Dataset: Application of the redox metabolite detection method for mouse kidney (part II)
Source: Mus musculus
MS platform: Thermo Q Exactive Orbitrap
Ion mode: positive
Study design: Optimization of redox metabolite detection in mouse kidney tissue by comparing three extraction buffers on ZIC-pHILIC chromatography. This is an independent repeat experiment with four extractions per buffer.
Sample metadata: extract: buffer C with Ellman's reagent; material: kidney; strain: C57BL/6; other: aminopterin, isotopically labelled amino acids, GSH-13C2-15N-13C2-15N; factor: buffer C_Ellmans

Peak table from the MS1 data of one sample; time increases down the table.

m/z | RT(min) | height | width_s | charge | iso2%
398.156 | 10.46 | 1.5e5 | 13 | - | -
204.134 | 10.46 | 8.5e4 | 13 | - | -
325.092 | 10.46 | 8.2e4 | 9 | - | -
217.082 | 10.46 | 6.2e4 | 13 | - | -
463.149 | 10.46 | 6.2e4 | 9 | - | -
124.059 | 10.46 | 6.1e4 | 9 | - | -
272.089 | 10.50 | 8.3e5 | 13 | - | -
232.140 | 10.50 | 7.4e5 | 20 | 1 | -
349.135 | 10.50 | 5.1e5 | 26 | - | -
220.004 | 10.50 | 5.0e5 | 15 | - | -
278.098 | 10.50 | 4.9e5 | 15 | - | -
221.077 | 10.50 | 3.6e5 | 13 | - | -
631.093 | 10.50 | 3.1e5 | 9 | - | -
394.113 | 10.50 | 2.8e5 | 17 | - | -
353.207 | 10.50 | 2.0e5 | 13 | - | -
343.012 | 10.50 | 2.0e5 | 15 | - | -
748.299 | 10.50 | 1.8e5 | 15 | - | -
322.124 | 10.50 | 1.7e5 | 11 | - | -
372.213 | 10.50 | 1.7e5 | 13 | - | -
475.096 | 10.50 | 1.6e5 | 11 | - | -
311.164 | 10.50 | 1.5e5 | 61 | - | -
427.219 | 10.50 | 1.3e5 | 11 | - | -
237.108 | 10.50 | 1.2e5 | 39 | - | -
302.171 | 10.50 | 1.1e5 | 17 | - | -
140.126 | 10.50 | 8.5e4 | 35 | - | -
436.342 | 10.50 | 8.1e4 | 22 | - | -
230.042 | 10.50 | 7.6e4 | 11 | - | -
230.096 | 10.50 | 7.5e4 | 17 | - | -
160.120 | 10.50 | 6.8e4 | 15 | - | -
360.363 | 10.50 | 6.5e4 | 9 | - | -
667.123 | 10.54 | 3.0e5 | 13 | 1 | -
569.056 | 10.54 | 1.6e5 | 17 | - | -
300.038 | 10.54 | 1.3e5 | 39 | - | -
250.056 | 10.54 | 1.3e5 | 17 | - | -
142.022 | 10.54 | 1.1e5 | 13 | - | -
213.016 | 10.54 | 9.4e4 | 11 | - | -
200.184 | 10.54 | 7.9e4 | 11 | - | -
103.956 | 10.54 | 7.7e4 | 28 | - | -
205.022 | 10.54 | 6.7e4 | 9 | - | -
246.108 | 10.57 | 7.0e5 | 20 | 1 | -
446.047 | 10.57 | 5.8e5 | 13 | - | -
286.176 | 10.57 | 5.8e5 | 15 | 1 | -
261.156 | 10.57 | 5.6e5 | 20 | 1 | -
565.084 | 10.57 | 3.2e5 | 11 | - | -
422.979 | 10.57 | 2.8e5 | 15 | - | -
545.987 | 10.57 | 2.4e5 | 11 | - | -
504.172 | 10.57 | 2.1e5 | 13 | - | -
120.966 | 10.57 | 1.9e5 | 20 | - | -
444.961 | 10.57 | 1.4e5 | 15 | - | -
689.126 | 10.57 | 1.3e5 | 15 | - | -
587.067 | 10.57 | 1.2e5 | 9 | - | -
532.188 | 10.57 | 1.2e5 | 11 | - | -
290.171 | 10.57 | 1.2e5 | 26 | - | -
457.927 | 10.57 | 1.2e5 | 17 | - | -
177.958 | 10.57 | 1.1e5 | 20 | - | -
314.123 | 10.57 | 8.7e4 | 13 | - | -
179.991 | 10.57 | 8.5e4 | 15 | - | -
143.023 | 10.57 | 8.4e4 | 9 | - | -
214.180 | 10.57 | 8.1e4 | 26 | - | -
136.931 | 10.57 | 8.1e4 | 20 | - | -
253.103 | 10.57 | 8.0e4 | 17 | - | -
468.030 | 10.57 | 7.8e4 | 11 | - | -
196.133 | 10.57 | 7.5e4 | 22 | - | -
517.430 | 10.57 | 7.2e4 | 17 | - | -
350.073 | 10.57 | 6.8e4 | 13 | - | -
399.347 | 10.57 | 6.7e4 | 13 | - | -
113.060 | 10.57 | 6.5e4 | 30 | - | -
211.200 | 10.57 | 6.3e4 | 22 | - | -
209.154 | 10.57 | 6.2e4 | 17 | - | -
271.105 | 10.61 | 5.3e5 | 20 | - | -
384.150 | 10.61 | 4.2e5 | 20 | 1 | -
402.056 | 10.61 | 3.7e5 | 15 | - | -
465.079 | 10.61 | 3.0e5 | 15 | - | -
176.962 | 10.61 | 2.9e5 | 20 | - | -
284.122 | 10.61 | 2.4e5 | 22 | - | -
248.088 | 10.61 | 2.1e5 | 28 | - | -
145.050 | 10.61 | 1.5e5 | 15 | - | -
502.945 | 10.61 | 1.4e5 | 11 | - | -
200.032 | 10.61 | 1.3e5 | 11 | - | -
473.905 | 10.61 | 1.3e5 | 17 | - | -
142.021 | 10.61 | 1.2e5 | 15 | - | -
567.969 | 10.61 | 1.2e5 | 11 | - | -
424.986 | 10.61 | 1.1e5 | 15 | - | -
347.229 | 10.61 | 1.1e5 | 17 | - | -
203.007 | 10.61 | 1.1e5 | 20 | - | -
142.032 | 10.61 | 1.1e5 | 13 | - | -
500.969 | 10.61 | 1.0e5 | 13 | - | -
179.982 | 10.61 | 1.0e5 | 20 | - | -
234.144 | 10.61 | 9.6e4 | 17 | - | -
524.927 | 10.61 | 9.6e4 | 11 | - | -
446.178 | 10.61 | 9.5e4 | 13 | - | -
245.113 | 10.61 | 9.1e4 | 11 | - | -
392.166 | 10.61 | 8.3e4 | 13 | - | -
209.059 | 10.61 | 8.1e4 | 9 | - | -
275.934 | 10.61 | 7.4e4 | 11 | - | -
208.191 | 10.61 | 7.2e4 | 22 | - | -
243.026 | 10.64 | 4.6e5 | 26 | - | -
434.143 | 10.64 | 4.5e5 | 15 | 1 | -
212.032 | 10.64 | 2.2e5 | 13 | - | -
299.970 | 10.64 | 2.1e5 | 17 | - | -
